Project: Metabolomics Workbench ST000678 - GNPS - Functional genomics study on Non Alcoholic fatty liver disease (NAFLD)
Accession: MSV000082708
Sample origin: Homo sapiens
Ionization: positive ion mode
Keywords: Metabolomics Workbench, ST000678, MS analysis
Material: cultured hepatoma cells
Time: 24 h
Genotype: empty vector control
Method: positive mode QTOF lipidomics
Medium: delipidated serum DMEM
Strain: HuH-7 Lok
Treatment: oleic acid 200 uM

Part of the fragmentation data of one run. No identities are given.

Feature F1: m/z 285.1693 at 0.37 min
#m/z	RelativeIntensity
104.9895	5
120.9623	47
134.9978	4
142.0811	4
155.0260	4
186.9888	6
202.9627	100
203.0592	5

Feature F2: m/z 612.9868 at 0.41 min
#m/z	RelativeIntensity
134.9965	6
197.0005	12
202.9657	31
253.0389	8
269.0001	51
284.9691	100
299.0077	6
301.1367	16
301.1537	14
327.1255	12
335.1289	63
357.0718	12
357.1043	14
357.1286	33
357.1422	6
366.9719	41
373.0258	10
391.1870	10
448.9783	86
448.9991	23
449.1227	17
515.0074	30
530.9791	35
531.0432	8
531.0903	38
531.1375	15
552.9027	15
552.9482	15
553.0421	27
553.0919	15
595.1608	12

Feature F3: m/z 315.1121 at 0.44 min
#m/z	RelativeIntensity
59.0623	100
88.1118	4
102.1278	4
150.9721	3
217.0943	3
227.0645	4
233.0724	8
255.1143	3
274.1300	4
279.1893	4
279.2371	4
280.1294	3

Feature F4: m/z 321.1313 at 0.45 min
#m/z	RelativeIntensity
59.0622	1
91.0529	1
187.0519	1
200.9617	1
208.1731	1
229.2362	1
238.9413	1
239.0900	2
239.1215	3
243.1366	1
261.0993	2
261.1491	2
262.9844	1
279.0365	2
279.1810	1
280.0443	10
303.1555	1
303.2114	1
304.1598	1
321.1299	100

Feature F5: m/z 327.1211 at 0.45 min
#m/z	RelativeIntensity
59.0611	4
71.0627	1
98.9860	2
114.0912	2
123.0429	3
137.0539	3
152.0603	2
153.0663	3
164.0762	2
168.0592	1
174.9899	4
179.1078	1
181.0834	2
197.0766	2
203.1463	1
207.1048	2
211.1328	2
215.0245	3
233.0336	2
235.0975	2
239.1182	3
245.0662	2
245.1132	3
251.0023	4
253.0782	2
253.1011	1
267.0589	2
267.1147	2
269.1706	2
291.1910	3
292.1696	2
309.1630	2
309.1931	2
310.1718	3
310.2321	12
327.1195	100

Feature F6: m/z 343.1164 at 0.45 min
#m/z	RelativeIntensity
59.0619	9
123.0442	2
123.0748	2
137.0338	3
137.0544	2
155.0682	2
163.0762	2
180.0485	3
181.0828	3
195.0991	3
197.0768	2
211.0916	3
213.0482	3
241.9881	4
255.1148	7
255.1292	3
261.0744	2
261.1062	18
261.1459	4
263.1435	2
269.0860	2
283.1095	6
301.1432	12
302.1440	62
307.2322	3
308.1824	2
325.1406	4
325.2133	3
326.1742	2
326.1937	2
326.2418	2
343.1187	100

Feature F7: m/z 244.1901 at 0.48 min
#m/z	RelativeIntensity
55.0571	4
69.0728	3
81.0708	5
82.9995	5
83.0867	5
95.0870	5
97.1020	3
101.0082	6
107.0865	4
109.1015	4
121.1016	9
123.0796	7
124.0245	4
131.0853	4
143.0559	6
149.0946	5
151.1106	3
163.1477	12
167.1057	6
169.0857	7
173.1308	5
180.1738	18
181.1567	9
184.0812	5
191.1049	4
191.1414	6
198.1819	5
203.1185	3
208.1703	36
209.1188	7
209.1547	19
226.1796	100
227.1310	14
227.1637	26
244.1883	54

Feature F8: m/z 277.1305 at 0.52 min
#m/z	RelativeIntensity
69.0042	11
69.0687	18
81.0720	16
98.9738	26
99.0805	8
115.0379	25
119.0838	8
123.1189	12
139.0003	18
147.1200	11
149.0245	16
151.0977	11
157.0155	19
157.0482	100
157.0992	7
158.0091	17
164.1520	7
169.1186	10
170.1070	8
175.0712	10
186.1242	8
190.1207	16
191.1640	18
199.0279	8
203.0890	41
217.1488	9
231.0819	17
231.1330	9
235.1664	38
235.1955	9
241.1655	14
242.1484	11
242.2226	23
259.1609	14
260.1306	7
260.1677	9

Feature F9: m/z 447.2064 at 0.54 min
#m/z	RelativeIntensity
59.0625	38
60.0665	5
60.0823	4
105.0699	7
119.0844	4
129.0555	3
133.0642	100
149.0572	4
195.1210	3
279.1220	26
297.1309	33
387.1404	6
387.2044	6
388.1819	12
411.1801	13
416.2167	8
429.1888	91
429.2366	3
430.1898	18
430.2109	8
430.2506	3

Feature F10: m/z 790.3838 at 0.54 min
#m/z	RelativeIntensity
105.0697	6
267.1225	7
387.1812	100
404.2077	69
605.5504	4
790.3822	36

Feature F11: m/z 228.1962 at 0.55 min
#m/z	RelativeIntensity
55.0575	9
67.0568	10
69.0705	3
71.0503	2
81.0699	13
83.0862	6
91.0557	4
93.0717	3
95.0865	25
97.1029	3
105.0724	4
107.0890	3
109.1016	11
111.0783	2
119.0858	5
121.1010	2
123.1202	2
127.0859	3
127.1147	2
127.9591	2
129.0884	2
133.1001	8
137.0963	3
147.1158	6
149.0633	2
149.1303	6
151.1140	3
151.1484	4
155.1069	4
165.1237	2
175.1484	39
193.1581	27
210.1503	3
211.1327	3
211.1711	29
228.1975	100

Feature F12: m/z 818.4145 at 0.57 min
#m/z	RelativeIntensity
119.0856	9
281.1377	6
387.1819	28
404.2077	19
415.2135	100
432.2404	55
818.4152	32

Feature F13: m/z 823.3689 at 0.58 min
#m/z	RelativeIntensity
409.1635	26
437.1947	100
823.3698	35

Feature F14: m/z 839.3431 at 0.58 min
#m/z	RelativeIntensity
409.1627	3
425.1370	29
437.1931	15
453.1689	100
839.3470	30

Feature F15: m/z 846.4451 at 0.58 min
#m/z	RelativeIntensity
119.0856	13
135.0803	5
281.1390	11
295.1189	3
397.2019	3
415.2119	100
432.2386	53
846.4441	22

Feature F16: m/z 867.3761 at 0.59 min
#m/z	RelativeIntensity
437.1940	12
453.1678	100
867.3780	17

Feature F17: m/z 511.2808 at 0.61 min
#m/z	RelativeIntensity
97.0764	49
125.1038	2
293.1887	2
415.2135	2
451.0938	2
451.1912	2
453.1815	12
453.2079	2
476.2656	2
494.1823	2
494.2258	2
511.2782	100

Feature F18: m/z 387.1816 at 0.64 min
#m/z	RelativeIntensity
105.0696	66
121.0639	10
147.0648	3
175.0155	28
227.0495	4
231.0768	5
267.1233	7
275.0687	9
331.1305	100

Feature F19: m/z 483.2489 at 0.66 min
#m/z	RelativeIntensity
69.0464	23
119.0862	11
133.0636	1
135.0801	3
147.0649	2
281.1418	2
327.2011	1
332.1398	1
397.1974	1
410.1407	1
415.2096	25
423.2093	2
423.2363	1
434.1577	3
465.3535	1
466.1813	4
481.6939	1
483.2489	100

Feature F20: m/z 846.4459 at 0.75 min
#m/z	RelativeIntensity
119.0853	11
135.0798	3
281.1385	8
415.2116	100
432.2385	43
846.4436	20

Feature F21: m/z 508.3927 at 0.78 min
#m/z	RelativeIntensity
195.1249	4
230.2474	100
239.1501	5
283.1748	4
508.3877	33

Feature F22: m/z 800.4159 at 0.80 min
#m/z	RelativeIntensity
119.0854	9
281.1387	5
313.1203	9
369.1820	47
386.2099	26
415.2131	100
432.2389	32
800.4174	34

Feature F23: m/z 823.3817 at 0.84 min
#m/z	RelativeIntensity
408.3105	3
409.1718	25
437.1943	100
438.1957	4
823.3792	72

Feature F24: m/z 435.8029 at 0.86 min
#m/z	RelativeIntensity
107.0900	7
119.0858	15
120.0910	15
135.0715	6
377.1296	8
400.3300	8
418.2223	100

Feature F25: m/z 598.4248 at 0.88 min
#m/z	RelativeIntensity
184.1440	4
200.2353	5
230.2467	80
301.1429	6
302.1550	3
319.1967	3
319.2265	14
320.2285	16
437.2088	3
536.1526	6
536.1907	4
538.1249	5
563.3998	3
581.2854	4
581.3649	4
581.4046	3
598.4313	100

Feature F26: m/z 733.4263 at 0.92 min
#m/z	RelativeIntensity
319.2260	16
437.1954	100
733.4312	26

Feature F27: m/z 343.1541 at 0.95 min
#m/z	RelativeIntensity
105.0333	23
163.0746	100
223.1540	4
227.0413	5
234.0616	4
283.2089	4
287.0688	10
301.1424	4
302.1453	41
325.1652	4

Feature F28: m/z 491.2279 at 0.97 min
#m/z	RelativeIntensity
59.0617	15
88.1144	1
119.0838	1
120.0881	1
135.0794	2
136.0841	1
177.1233	1
178.1348	1
188.1166	1
279.1273	1
283.0934	1
322.1646	1
339.1737	1
340.1667	1
340.1889	3
371.1536	1
371.2220	1
385.0853	1
390.1862	1
395.2026	1
396.1857	1
409.1660	1
414.1992	1
420.2018	1
429.1648	1
431.1148	1
431.1708	1
431.2680	1
432.2185	3
449.1805	1
456.2321	2
456.2611	2
456.3448	1
459.2981	1
474.2719	1
491.2331	100

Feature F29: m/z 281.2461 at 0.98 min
#m/z	RelativeIntensity
67.0545	3
81.0699	3
95.0879	3
133.0643	26
135.0776	7
149.0231	66
150.0266	87
151.0279	100
205.0841	4
206.0879	7
207.0913	20
245.2213	6
263.2392	7
281.2480	34

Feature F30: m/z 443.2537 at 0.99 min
#m/z	RelativeIntensity
59.0618	26
88.1131	1
119.0857	11
120.0913	1
135.0800	2
147.1182	1
263.1221	2
264.1247	2
264.1407	1
279.1272	1
291.1187	1
323.1834	1
383.2594	1
398.1985	4
408.2491	1
425.3072	1
443.2556	100

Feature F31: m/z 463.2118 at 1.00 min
#m/z	RelativeIntensity
59.0622	14
184.0708	1
245.1480	2
262.9860	1
329.1228	1
330.1171	1
342.0110	1
359.2159	1
380.2180	1
386.1789	1
386.2137	1
403.1392	5
403.1716	1
418.2115	2
421.1658	2
422.1792	8
428.2112	1
428.2358	1
445.2915	1
446.1331	2
446.2127	1
463.2136	100

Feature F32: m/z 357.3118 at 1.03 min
#m/z	RelativeIntensity
59.0628	70
119.0863	4
129.0638	4
143.1099	4
227.0459	4
228.0461	10
228.0701	7
251.0841	5
256.9677	8
284.1140	18
284.1425	4
316.1764	6
339.2053	6
339.2313	6
340.1561	5
340.1736	9
340.1933	9
340.2733	5
340.3637	5
357.3124	100

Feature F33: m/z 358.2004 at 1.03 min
#m/z	RelativeIntensity
59.0621	8
123.1179	3
149.0221	5
165.0706	4
173.1326	4
205.0864	7
229.0368	6
239.1335	10
256.9647	54
263.2285	4
274.9698	4
300.2907	5
305.2441	13
313.1373	6
313.1529	7
317.0144	6
323.2591	3
341.0945	100
341.1989	9
358.2031	62

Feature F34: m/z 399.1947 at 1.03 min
#m/z	RelativeIntensity
59.0629	6
83.0511	4
107.0898	3
119.0843	40
132.1042	3
133.0646	5
133.1068	3
135.0875	2
175.0152	7
175.0623	6
227.0473	9
235.1448	7
256.9691	4
265.1348	3
265.1498	3
279.1236	4
283.1047	9
287.0714	13
298.1692	6
299.1717	5
317.1225	3
321.2117	9
338.9700	11
339.2202	10
343.1299	81
382.2018	3
399.1992	100

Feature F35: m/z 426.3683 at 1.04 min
#m/z	RelativeIntensity
59.0632	15
88.1133	11
119.0830	2
123.1169	2
133.0831	2
135.0746	1
160.1196	1
185.0220	2
205.0874	3
265.1498	3
275.1362	7
283.1670	3
283.1834	5
285.2440	2
313.1375	3
324.1382	4
385.1753	3
390.0688	3
408.2487	2
408.3086	5
409.1775	3
409.1986	5
409.2175	3
409.2389	1
409.2546	3
409.3182	34
426.3670	100

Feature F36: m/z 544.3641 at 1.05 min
#m/z	RelativeIntensity
83.0847	1
88.1120	20
184.0787	1
266.1695	1
301.1424	1
424.1736	4
425.0702	1
457.2824	2
471.1345	3
509.2538	2
527.1592	2
527.1935	11
527.2247	1
527.3066	6
544.3655	100

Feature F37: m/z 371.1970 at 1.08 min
#m/z	RelativeIntensity
59.0619	78
129.0524	6
147.1143	2
157.0960	6
185.1280	7
203.1385	3
241.1908	4
268.2617	17
275.2808	5
291.1623	3
293.1792	5
311.1955	5
315.1360	9
318.2999	3
336.2613	3
336.2879	3
353.3433	3
371.1972	100

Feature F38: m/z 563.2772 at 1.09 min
#m/z	RelativeIntensity
59.0623	4
268.1806	1
285.1656	4
285.1844	2
289.1440	1
313.3198	3
313.3323	2
337.2097	6
466.3804	5
483.4082	10
503.1229	4
503.2344	2
546.3137	4
563.2770	100

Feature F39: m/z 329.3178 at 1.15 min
#m/z	RelativeIntensity
98.9830	11
174.9958	4
183.0938	8
209.0988	4
250.9967	6
252.9966	5
268.2628	100
294.2412	3
311.1888	3
311.2408	21
312.1125	3
312.2288	3
312.2693	3
313.1401	4
329.3184	76

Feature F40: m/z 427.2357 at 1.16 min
#m/z	RelativeIntensity
57.0721	1
59.0625	15
88.1124	2
89.0614	1
89.1100	1
119.0817	2
165.0902	3
209.1152	3
277.2168	1
315.1859	11
326.1716	4
329.1166	1
383.2090	6
385.1797	7
409.3020	1
410.2061	2
410.3311	7
427.2378	100
